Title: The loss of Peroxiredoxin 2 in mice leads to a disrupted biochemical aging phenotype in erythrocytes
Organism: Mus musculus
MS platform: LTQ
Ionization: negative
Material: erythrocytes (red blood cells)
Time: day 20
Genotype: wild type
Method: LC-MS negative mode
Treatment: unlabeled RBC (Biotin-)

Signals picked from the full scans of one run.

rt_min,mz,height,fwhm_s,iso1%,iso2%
4.20,562.2,1.1e3,2,-,-
4.20,336.3,1.0e3,3,-,-
4.20,358.9,1.0e3,9,-,-
4.20,502.1,4.0e3,5,24,-
4.20,315.2,1.5e3,4,-,-
4.20,455.7,1.3e3,4,-,-
4.20,673.2,1.0e3,4,-,-
4.21,476.0,1.4e3,1,-,-
4.21,325.1,1.4e3,17,-,-
4.21,479.8,1.2e3,5,-,-
4.21,414.6,1.0e3,7,-,-
4.22,392.6,1.9e3,10,-,-
4.22,309.0,1.8e3,13,-,-
4.22,389.6,1.7e3,3,-,-
4.22,442.6,1.5e3,9,-,-
4.22,477.5,1.2e3,3,-,-
4.22,387.2,1.1e3,4,-,-
4.22,362.4,1.1e3,2,-,-
4.22,406.4,1.1e3,7,-,-
4.22,433.5,1.1e3,4,-,-
4.22,369.1,1.0e3,10,-,-
4.22,252.1,1.0e3,4,-,-
4.22,339.7,9.1e2,5,-,-
4.23,237.2,2.2e3,5,-,-
4.23,508.7,1.1e3,5,-,-
4.23,411.5,1.1e3,4,-,-
4.23,490.8,1.1e3,9,-,-
4.23,586.6,9.7e2,6,-,-
4.24,327.0,1.9e3,8,-,-
4.24,524.4,1.7e3,6,-,-
4.24,432.8,1.5e3,5,-,-
4.24,461.0,1.3e3,5,-,-
4.24,363.1,1.2e3,4,-,-
4.24,470.4,1.0e3,5,-,-
4.24,534.1,9.8e2,3,-,-
4.24,514.0,9.4e2,6,-,-
4.24,242.7,4.0e3,3,-,-
4.24,434.7,1.1e3,4,-,-
4.24,376.8,1.1e3,2,-,-
4.25,250.2,2.5e3,3,-,-
